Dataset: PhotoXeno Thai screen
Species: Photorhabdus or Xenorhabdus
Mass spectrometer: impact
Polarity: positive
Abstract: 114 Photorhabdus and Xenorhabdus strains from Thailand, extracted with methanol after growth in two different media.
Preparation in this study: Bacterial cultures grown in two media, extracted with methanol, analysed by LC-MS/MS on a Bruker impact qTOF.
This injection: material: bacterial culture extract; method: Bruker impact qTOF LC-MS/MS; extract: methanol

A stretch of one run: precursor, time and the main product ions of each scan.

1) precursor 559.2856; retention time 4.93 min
133.085 999 / 547.332 669 / 177.112 525 / 559.288 260 / 221.138 153 /
555.432 120 / 556.436 105 / 159.090 98 / 265.165 68 / 213.122 64 /
379.244 64 / 183.149 63 / 556.337 61 / 175.096 53 / 334.762 50 /
446.201 48 / 173.094 48 / 103.037 47 / 131.071 46 / 503.311 46 /
197.128 45 / 326.244 44 / 415.253 43 / 547.397 42 / 332.128 41 /
147.076 39 / 353.221 38 / 114.091 36 / 371.228 35 / 229.154 34 /
211.142 33 / 310.211 32 / 306.148 32 / 531.786 31 / 557.333 31 /
116.068 30

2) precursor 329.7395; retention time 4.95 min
114.090 999 / 142.086 369 / 213.162 127 / 185.165 113 / 230.197 71 /
326.248 55 / 100.074 33 / 131.129 29 / 188.176 17 / 171.149 11 /
196.135 11 / 115.094 11

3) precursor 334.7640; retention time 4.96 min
114.090 999 / 142.086 827 / 213.161 467 / 326.245 410 / 185.165 399 /
230.198 171 / 334.763 129 / 327.249 78 / 115.094 64 / 143.089 61 /
214.164 55 / 100.075 48 / 131.128 47 / 186.168 43 / 188.175 27 /
196.134 23 / 227.176 22 / 231.201 20 / 240.182 18 / 241.155 16 /
294.229 15 / 301.260 12 / 128.070 11 / 229.188 11

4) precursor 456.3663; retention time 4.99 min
456.366 999 / 142.086 986 / 114.091 852 / 343.279 511 / 334.764 297 /
104.052 287 / 120.081 287 / 110.070 250 / 344.283 225 / 335.265 206 /
213.163 185 / 116.069 175 / 129.101 160 / 400.253 160 / 230.197 155 /
326.246 144 / 320.757 121 / 400.750 103 / 211.145 98 / 115.094 95 /
159.094 95 / 208.074 95 / 146.061 93 / 358.227 93 / 185.164 90 /
367.226 88 / 406.253 87 / 164.057 83 / 331.076 83 / 102.052 80 /
331.032 80 / 200.139 78 / 182.053 77 / 225.171 77 / 379.252 77 /
154.051 75

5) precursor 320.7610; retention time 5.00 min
114.090 999 / 142.086 919 / 100.111 907 / 227.176 423 / 188.176 399 /
128.106 318 / 156.102 292 / 213.160 276 / 320.760 167 / 185.165 149 /
301.260 109 / 199.180 108 / 171.149 74 / 210.149 71 / 157.137 64 /
101.114 60 / 196.133 53 / 115.094 53 / 228.179 51 / 143.090 48 /
288.159 44 / 315.275 34 / 259.060 32 / 189.179 31 / 241.192 27 /
255.170 26 / 312.244 24 / 151.038 24 / 100.074 23 / 214.164 23 /
129.110 23 / 186.169 21 / 157.104 19 / 302.262 17 / 159.093 17 /
130.099 15

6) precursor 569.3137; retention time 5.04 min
569.313 999 / 128.106 251 / 159.092 215 / 211.144 161 / 120.081 136 /
129.101 130 / 315.077 126 / 333.097 118 / 183.149 117 / 297.071 111 /
169.133 97 / 136.076 96 / 314.074 93 / 146.059 86 / 106.063 84 /
213.125 84 / 287.194 82 / 313.090 82 / 136.064 81 / 304.119 81 /
199.106 71 / 213.160 69 / 295.011 69 / 458.276 69 / 114.091 67 /
270.148 67 / 295.080 65 / 400.755 65 / 166.057 63 / 247.052 63 /
248.122 63 / 299.054 63 / 566.316 60 / 183.101 59 / 336.121 59 /
327.143 58

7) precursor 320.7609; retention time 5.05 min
142.086 999 / 114.090 968 / 100.111 760 / 213.160 377 / 227.176 258 /
188.176 224 / 320.760 204 / 128.106 200 / 185.165 190 / 156.102 147 /
202.192 134 / 318.167 106 / 301.260 85 / 196.134 81 / 199.181 76 /
143.089 72 / 115.094 72 / 315.275 59 / 214.164 51 / 101.114 45 /
157.137 43 / 171.149 38 / 150.130 37 / 318.667 36 / 228.179 33 /
189.179 32 / 210.149 30 / 100.075 26 / 312.247 26 / 220.168 25 /
186.168 22 / 241.191 16 / 312.748 16 / 203.194 15 / 129.110 15 /
157.104 14

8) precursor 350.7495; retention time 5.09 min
118.068 999 / 142.086 468 / 114.090 462 / 343.282 460 / 217.137 305 /
350.750 203 / 185.164 139 / 213.162 128 / 245.131 117 / 344.284 109 /
230.198 103 / 326.248 88 / 336.651 67 / 173.042 65 / 119.071 60 /
100.110 50 / 143.089 46 / 246.135 41 / 218.140 40 / 115.094 38 /
120.078 33 / 117.070 33 / 337.154 30 / 188.176 29 / 231.200 27 /
240.183 25 / 186.166 24 / 131.130 23 / 120.065 23 / 174.055 23 /
169.132 23 / 133.085 23 / 104.053 22 / 196.134 21 / 188.072 19 /
159.091 17

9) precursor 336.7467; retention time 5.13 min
114.090 999 / 122.096 495 / 142.086 345 / 246.197 216 / 108.080 152 /
120.080 147 / 100.111 115 / 110.095 114 / 177.138 110 / 290.188 89 /
99.043 86 / 185.165 77 / 205.134 76 / 179.154 72 / 124.038 59 /
118.067 56 / 148.076 56 / 133.085 56 / 272.176 54 / 334.175 51 /
230.198 51 / 123.099 46 / 112.111 44 / 213.166 44 / 188.176 41 /
111.043 36 / 115.095 35 / 247.201 34 / 152.071 32 / 171.149 31 /
106.064 30 / 134.095 30 / 143.089 28 / 326.251 28 / 227.176 26 /
131.127 25

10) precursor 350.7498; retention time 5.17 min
173.042 999 / 118.068 623 / 343.282 294 / 114.090 233 / 142.085 194 /
217.137 161 / 174.045 92 / 213.161 69 / 245.132 62 / 120.080 61 /
233.063 56 / 185.166 53 / 350.750 51 / 230.199 47 / 344.285 47 /
326.248 46 / 151.982 40 / 275.036 37 / 119.070 35 / 129.070 35 /
218.141 34 / 141.071 32 / 293.050 30 / 120.009 25 / 214.163 24 /
349.212 23 / 159.091 23 / 120.063 21 / 187.057 21 / 175.039 19 /
132.064 19 / 271.134 18 / 234.065 17 / 212.129 17 / 143.086 16 /
335.226 16

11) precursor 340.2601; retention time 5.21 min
114.090 999 / 100.111 617 / 142.086 387 / 128.106 194 / 230.198 72 /
115.094 72 / 227.175 68 / 185.165 68 / 213.164 61 / 156.101 59 /
199.181 57 / 340.260 40 / 101.114 37 / 326.253 35 / 143.089 31 /
131.129 28 / 100.074 21 / 188.176 21 / 117.068 15 / 231.202 13 /
214.168 13 / 129.109 12 / 228.179 11

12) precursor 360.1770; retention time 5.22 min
114.090 999 / 100.111 928 / 142.086 420 / 134.026 389 / 128.106 253 /
118.068 174 / 99.043 136 / 343.281 129 / 133.085 115 / 128.063 102 /
132.084 102 / 199.181 97 / 101.114 90 / 313.119 75 / 227.178 73 /
213.160 67 / 185.166 66 / 155.071 61 / 173.040 58 / 111.042 58 /
115.092 49 / 122.063 45 / 130.064 44 / 125.059 40 / 262.169 39 /
183.149 39 / 230.197 38 / 100.050 37 / 129.067 36 / 169.133 34 /
357.297 33 / 119.072 33 / 148.973 33 / 120.081 31 / 156.101 30 /
175.040 30

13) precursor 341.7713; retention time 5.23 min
100.111 999 / 114.090 599 / 142.086 500 / 340.260 247 / 227.175 191 /
185.165 154 / 213.162 152 / 341.771 138 / 128.106 137 / 199.180 123 /
230.198 117 / 156.101 91 / 326.249 71 / 101.114 63 / 340.178 45 /
143.089 43 / 115.094 40 / 100.074 28 / 131.128 27 / 214.165 22 /
228.179 21 / 200.183 16 / 188.175 16 / 186.168 16 / 327.251 14 /
231.200 14 / 240.181 14 / 330.669 14 / 196.133 11 / 244.212 11 /
294.229 10

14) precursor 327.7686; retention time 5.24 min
100.111 999 / 114.090 803 / 142.085 593 / 128.106 404 / 156.101 331 /
227.176 327 / 188.176 282 / 327.768 225 / 199.180 150 / 231.059 130 /
202.191 129 / 213.159 119 / 185.164 87 / 152.947 83 / 241.192 83 /
315.276 79 / 279.062 74 / 325.068 70 / 210.150 69 / 157.138 68 /
228.178 64 / 133.086 61 / 234.183 60 / 143.088 60 / 157.105 59 /
171.149 52 / 326.244 51 / 214.051 50 / 101.114 50 / 129.110 50 /
196.136 50 / 115.093 48 / 120.080 46 / 159.092 39 / 301.258 38 /
166.088 37

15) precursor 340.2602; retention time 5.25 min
114.090 999 / 100.111 690 / 142.086 389 / 128.106 148 / 213.162 90 /
185.165 83 / 227.176 71 / 230.198 60 / 115.094 59 / 199.181 51 /
156.102 49 / 101.114 44 / 340.261 37 / 131.129 33 / 326.249 33 /
143.089 29 / 100.074 27 / 244.214 20 / 188.176 13 / 129.109 12 /
196.134 10 / 214.164 10

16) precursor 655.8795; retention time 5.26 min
647.368 999 / 647.868 647 / 650.828 386 / 655.880 352 / 651.333 272 /
648.370 257 / 625.374 224 / 255.170 142 / 651.830 108 / 241.156 93 /
312.191 90 / 625.874 87 / 326.210 79 / 298.174 78 / 628.838 74 /
626.373 72 / 227.139 69 / 648.874 65 / 629.336 65 / 638.857 64 /
133.060 63 / 653.335 58 / 581.344 50 / 133.084 47 / 639.348 43 /
227.175 41 / 652.412 39 / 177.111 37 / 188.090 36 / 616.862 36 /
620.322 34 / 652.332 33 / 185.127 32 / 617.361 29 / 654.337 29 /
200.104 29

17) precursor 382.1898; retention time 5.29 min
382.189 999 / 341.772 253 / 357.297 128 / 379.247 110 / 342.272 102 /
379.746 91 / 379.181 65 / 185.166 64 / 114.091 58 / 326.244 57 /
213.160 56 / 343.283 56 / 142.086 55 / 134.027 49 / 379.683 47 /
308.976 46 / 136.973 42 / 214.988 42 / 100.110 40 / 286.205 37 /
380.248 28 / 340.259 28 / 286.706 27 / 327.251 26 / 133.085 25 /
380.140 24 / 214.164 23 / 99.043 22 / 358.301 21 / 188.070 21 /
112.084 20 / 291.197 19 / 342.773 18 / 212.072 18 / 230.961 17 /
379.786 17

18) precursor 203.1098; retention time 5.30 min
135.092 999 / 118.065 612 / 106.065 283 / 103.053 269 / 136.094 269 /
107.044 200 / 130.064 183 / 142.070 175 / 164.129 175 / 131.049 168 /
149.105 165 / 145.064 161 / 163.123 161 / 129.070 158 / 115.054 154 /
119.000 154 / 105.068 150 / 141.067 136 / 114.971 129 / 134.082 129 /
128.950 125 / 139.062 125 / 95.084 122 / 117.935 118 / 120.079 118 /
133.083 118 / 190.905 115 / 128.060 107 / 138.008 107 / 101.035 104 /
123.090 104 / 181.065 104 / 185.048 104 / 130.122 100 / 98.032 97 /
95.058 93

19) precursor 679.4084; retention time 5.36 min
133.086 999 / 136.061 304 / 177.112 272 / 221.140 155 / 348.070 116 /
120.080 107 / 97.027 83 / 129.103 78 / 239.170 67 / 134.087 65 /
144.067 62 / 115.078 59 / 265.168 59 / 558.146 58 / 211.147 55 /
430.243 54 / 130.050 53 / 169.060 53 / 431.723 52 / 284.139 50 /
508.246 49 / 155.073 48 / 441.027 48 / 453.184 48 / 337.072 46 /
673.616 46 / 156.076 44 / 338.201 44 / 460.056 44 / 561.317 42 /
119.060 41 / 157.062 41 / 331.965 41 / 363.086 41 / 376.087 41 /
400.061 41

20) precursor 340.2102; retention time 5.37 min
100.111 999 / 114.090 880 / 142.086 779 / 213.160 347 / 326.244 340 /
131.048 321 / 185.165 303 / 227.177 217 / 133.086 168 / 134.027 163 /
199.181 159 / 128.106 152 / 230.197 140 / 102.066 128 / 244.214 111 /
124.079 100 / 208.079 90 / 143.090 86 / 101.114 80 / 327.248 69 /
156.102 62 / 115.093 59 / 100.075 54 / 146.094 54 / 118.069 49 /
202.193 48 / 131.129 45 / 327.099 40 / 103.053 38 / 129.070 38 /
111.072 37 / 217.135 37 / 196.132 36 / 159.094 36 / 134.956 34 /
254.197 32

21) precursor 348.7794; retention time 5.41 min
100.111 999 / 114.091 369 / 142.086 311 / 343.282 246 / 128.106 239 /
227.176 186 / 340.261 162 / 156.101 159 / 199.181 155 / 348.779 145 /
230.198 72 / 213.161 70 / 185.165 65 / 101.114 53 / 344.285 52 /
241.191 44 / 244.213 42 / 341.263 42 / 115.094 30 / 200.184 29 /
213.196 24 / 326.250 23 / 131.128 23 / 143.090 23 / 228.179 22 /
129.109 21 / 210.149 14 / 157.064 14 / 157.105 13 / 214.162 12 /
224.165 12 / 202.192 11 / 100.074 10 / 286.205 10

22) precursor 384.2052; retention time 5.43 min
384.205 999 / 326.243 55 / 213.162 52 / 144.078 50 / 381.196 48 /
142.086 40 / 185.165 38 / 133.085 37 / 166.090 30 / 114.090 27 /
177.113 26 / 381.697 21 / 382.190 17 / 329.265 17 / 188.103 17 /
221.092 16 / 348.779 14 / 204.066 12 / 233.093 12 / 187.086 11 /
327.245 11 / 100.111 11 / 230.198 10 / 134.026 9 / 214.166 9 /
167.071 8 / 227.177 8 / 357.298 8 / 210.116 8 / 278.218 7 /
312.232 7 / 343.282 6 / 382.699 6 / 188.175 6 / 232.133 6

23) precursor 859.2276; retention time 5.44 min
348.071 999 / 136.061 801 / 349.073 118 / 540.035 64 / 410.026 48 /
137.063 43 / 859.230 41 / 97.027 21 / 350.076 20 / 647.227 20 /
126.054 17 / 232.082 14 / 541.039 14

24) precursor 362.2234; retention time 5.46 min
100.111 999 / 133.085 671 / 142.086 360 / 124.080 337 / 102.066 296 /
118.067 278 / 114.090 274 / 156.102 241 / 128.106 241 / 199.180 208 /
177.113 162 / 357.296 134 / 227.176 125 / 340.261 125 / 136.075 98 /
213.161 74 / 354.275 71 / 129.109 70 / 185.164 68 / 155.098 61 /
343.282 58 / 241.191 55 / 213.196 54 / 261.124 54 / 146.093 54 /
115.094 52 / 170.062 51 / 342.051 51 / 98.060 49 / 169.132 45 /
132.064 43 / 111.073 41 / 132.102 40 / 174.058 38 / 253.164 38 /
101.113 36

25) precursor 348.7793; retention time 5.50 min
100.111 999 / 114.091 268 / 142.086 263 / 128.106 154 / 343.282 138 /
340.260 114 / 227.177 111 / 156.102 111 / 199.180 109 / 348.779 97 /
185.165 94 / 213.161 82 / 244.213 57 / 101.114 53 / 326.246 38 /
344.283 36 / 131.128 24 / 241.191 23 / 143.089 21 / 230.198 20 /
341.264 20 / 115.093 19 / 228.181 19 / 214.163 18 / 213.195 15 /
202.190 14 / 200.184 12 / 186.167 11 / 100.074 10

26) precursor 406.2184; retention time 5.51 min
406.218 999 / 133.085 52 / 144.077 40 / 403.209 38 / 166.091 35 /
403.711 23 / 188.104 23 / 404.205 22 / 177.113 19 / 404.705 8 /
232.129 8 / 221.138 7 / 395.226 6 / 210.117 6 / 392.236 5

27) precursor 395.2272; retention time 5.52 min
133.085 999 / 144.076 827 / 392.255 551 / 166.090 480 / 177.112 412 /
392.755 378 / 188.104 263 / 102.066 131 / 299.214 125 / 299.715 113 /
221.139 107 / 393.251 107 / 134.089 107 / 210.117 105 / 155.099 101 /
124.080 80 / 188.072 73 / 159.091 71 / 232.130 70 / 142.086 52 /
149.022 48 / 213.159 46 / 178.117 44 / 326.244 39 / 243.172 39 /
112.087 36 / 146.093 31 / 131.068 31 / 122.063 30 / 300.207 29 /
384.241 29 / 265.203 28 / 168.107 27 / 199.123 27 / 270.192 25

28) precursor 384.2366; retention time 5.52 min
134.026 999 / 133.085 392 / 102.066 197 / 124.079 144 / 177.113 117 /
155.099 107 / 173.042 91 / 165.999 61 / 146.093 58 / 135.029 39 /
134.088 37 / 142.086 32 / 136.023 27 / 114.091 26 / 326.243 25 /
111.072 24 / 221.138 23 / 233.063 20 / 136.973 20 / 148.974 20 /
185.163 19 / 213.160 19 / 168.106 17 / 141.070 16 / 214.988 16 /
384.236 16 / 199.125 15 / 131.070 15 / 378.729 13 / 217.068 13 /
248.970 11 / 100.111 11 / 235.077 10

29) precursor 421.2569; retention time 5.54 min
133.086 999 / 419.226 719 / 149.023 616 / 421.257 600 / 177.112 435 /
122.064 356 / 144.076 302 / 99.043 284 / 166.091 280 / 155.069 239 /
134.026 233 / 404.254 225 / 111.043 203 / 102.066 143 / 263.149 121 /
124.080 116 / 131.069 110 / 167.034 106 / 155.098 106 / 129.053 101 /
219.122 99 / 100.050 97 / 378.729 97 / 241.136 95 / 328.217 89 /
113.059 88 / 285.163 88 / 413.237 88 / 221.140 87 / 159.094 81 /
153.083 77 / 233.091 71 / 287.150 70 / 377.744 67 / 127.148 66 /
391.250 66

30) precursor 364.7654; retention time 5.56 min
134.027 999 / 100.111 609 / 118.067 541 / 173.042 344 / 357.298 222 /
114.091 213 / 364.764 207 / 128.107 194 / 142.085 181 / 231.151 121 /
156.101 100 / 101.114 96 / 227.178 94 / 199.179 93 / 188.071 83 /
165.999 78 / 326.245 76 / 213.159 70 / 245.132 65 / 343.279 56 /
119.071 54 / 135.029 54 / 354.272 54 / 358.300 48 / 340.265 47 /
217.139 46 / 233.066 45 / 259.147 44 / 230.195 42 / 362.241 42 /
188.175 42 / 217.070 41 / 235.148 40 / 174.046 39 / 189.070 39 /
132.082 38

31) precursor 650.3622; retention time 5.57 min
641.850 999 / 642.350 636 / 326.244 344 / 439.327 332 / 650.365 265 /
642.848 242 / 241.154 180 / 619.854 149 / 643.352 149 / 312.191 143 /
633.340 106 / 620.862 98 / 213.161 90 / 643.857 79 / 620.362 75 /
392.254 72 / 309.175 64 / 133.060 59 / 313.194 51 / 327.249 48 /
362.124 44 / 425.281 40 / 440.332 38 / 443.232 36 / 242.160 34 /
133.091 34 / 589.334 34 / 104.051 32 / 284.196 32 / 600.800 32 /
227.176 32 / 576.329 31 / 361.124 30 / 620.414 30 / 379.251 29 /
644.846 29

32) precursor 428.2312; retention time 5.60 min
428.231 999 / 379.246 60 / 336.214 55 / 133.085 48 / 425.221 38 /
144.077 33 / 426.216 30 / 166.090 29 / 379.746 23 / 188.104 22 /
336.715 22 / 425.725 21 / 210.116 17 / 177.112 17 / 188.071 15 /
215.107 14 / 286.207 13 / 417.239 12 / 426.717 11 / 159.092 9 /
205.096 8 / 221.140 8 / 271.141 8 / 232.132 7 / 280.173 7 /
254.142 6 / 122.064 5 / 380.247 5 / 250.143 5 / 297.076 5

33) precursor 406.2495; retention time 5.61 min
133.085 999 / 102.066 432 / 177.112 324 / 124.080 287 / 155.098 234 /
146.093 136 / 199.125 94 / 221.139 75 / 134.088 59 / 168.107 57 /
111.072 48 / 178.115 35 / 131.069 33 / 175.096 24 / 265.036 23 /
250.142 22 / 348.220 21 / 103.071 19 / 265.164 19 / 190.120 18 /
120.079 18 / 261.188 18 / 404.204 17 / 234.070 17 / 171.113 16 /
235.081 16 / 287.204 16 / 156.101 16 / 275.203 16 / 243.150 15 /
141.070 15 / 239.148 15 / 189.072 14 / 125.080 14 / 117.091 13 /
217.068 13

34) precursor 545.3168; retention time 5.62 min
133.085 999 / 177.112 339 / 326.244 212 / 239.148 163 / 243.123 147 /
283.176 140 / 155.071 120 / 195.123 114 / 199.097 105 / 287.149 99 /
111.042 85 / 131.070 83 / 95.048 82 / 331.176 81 / 134.089 78 /
151.096 75 / 175.097 73 / 400.249 70 / 221.139 65 / 137.059 61 /
371.228 55 / 327.204 54 / 113.059 52 / 327.245 50 / 309.181 48 /
213.160 46 / 470.241 41 / 459.282 38 / 542.386 35 / 535.236 34 /
542.275 34 / 99.044 32 / 415.253 31 / 478.222 29 / 188.163 29 /
241.135 29

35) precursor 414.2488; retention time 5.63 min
392.253 999 / 144.076 527 / 392.755 515 / 133.086 514 / 134.026 418 /
166.090 355 / 414.247 336 / 299.214 268 / 188.103 242 / 177.112 233 /
393.255 173 / 102.066 126 / 221.138 110 / 188.070 106 / 299.716 101 /
149.023 91 / 210.117 86 / 124.079 84 / 165.999 68 / 205.097 63 /
159.091 60 / 148.970 51 / 134.088 50 / 371.237 46 / 103.038 44 /
155.098 42 / 254.142 40 / 327.245 37 / 122.065 36 / 235.078 36 /
131.069 33 / 362.730 32 / 243.172 32 / 253.164 32 / 155.119 31 /
175.096 30

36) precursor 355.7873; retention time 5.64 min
100.111 999 / 128.107 260 / 114.091 161 / 156.102 155 / 142.086 154 /
199.181 130 / 227.176 104 / 355.788 100 / 354.277 93 / 101.114 67 /
244.213 57 / 343.282 55 / 340.261 51 / 241.191 47 / 131.129 34 /
115.095 31 / 354.134 28 / 213.195 28 / 213.162 27 / 308.128 26 /
185.165 22 / 228.181 20 / 129.109 18 / 157.107 16 / 353.207 15 /
245.217 13 / 200.183 13 / 230.196 13 / 196.135 12 / 130.086 11 /
130.064 11

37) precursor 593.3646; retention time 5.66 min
589.313 999 / 589.814 715 / 590.316 429 / 133.086 142 / 590.815 106 /
211.144 74 / 183.149 56 / 177.111 51 / 326.209 40 / 116.069 38 /
155.081 37 / 111.043 35 / 199.095 31 / 120.081 29 / 591.313 28 /
421.257 21 / 478.297 20 / 134.088 20 / 170.081 18 / 99.043 17 /
591.819 16 / 381.118 15 / 239.147 15 / 95.047 14 / 331.174 14 /
131.070 14 / 287.153 13 / 589.435 13 / 321.129 12 / 544.189 11 /
113.057 11 / 276.190 11 / 469.165 10 / 102.067 10 / 212.148 10 /
268.165 10

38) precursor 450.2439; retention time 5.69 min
450.244 999 / 302.150 175 / 217.133 43 / 133.085 42 / 144.077 42 /
245.128 40 / 448.229 37 / 166.090 36 / 303.153 33 / 447.236 31 /
120.080 30 / 205.097 24 / 177.111 20 / 447.738 19 / 448.732 19 /
188.070 18 / 188.104 18 / 439.256 15 / 210.116 13 / 232.129 11 /
189.135 11 / 136.062 11 / 254.142 8 / 272.152 7 / 159.091 7 /
122.063 7 / 218.136 7 / 246.133 6 / 126.055 6 / 221.138 5

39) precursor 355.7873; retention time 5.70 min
100.111 999 / 128.106 243 / 156.101 154 / 142.085 116 / 114.090 116 /
340.259 90 / 227.176 88 / 355.786 71 / 101.115 70 / 199.180 68 /
354.277 61 / 213.160 50 / 244.213 47 / 185.164 45 / 213.196 37 /
241.193 34 / 341.260 28 / 343.282 22 / 131.129 21 / 200.184 17 /
129.109 17 / 157.106 16 / 210.147 12 / 157.064 12 / 230.197 11 /
344.289 10

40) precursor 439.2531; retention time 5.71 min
133.085 999 / 144.076 770 / 166.090 512 / 177.112 419 / 125.070 346 /
188.103 287 / 221.138 203 / 155.100 131 / 199.126 122 / 210.116 99 /
102.067 93 / 391.242 82 / 122.064 80 / 232.131 77 / 439.255 75 /
124.079 73 / 134.089 71 / 142.084 62 / 243.152 60 / 178.116 58 /
250.144 57 / 350.230 54 / 254.145 53 / 315.158 52 / 189.134 49 /
117.088 48 / 213.159 48 / 268.157 47 / 134.027 46 / 265.164 46 /
379.244 45 / 261.127 43 / 391.741 41 / 326.246 41 / 97.026 39 /
417.244 37
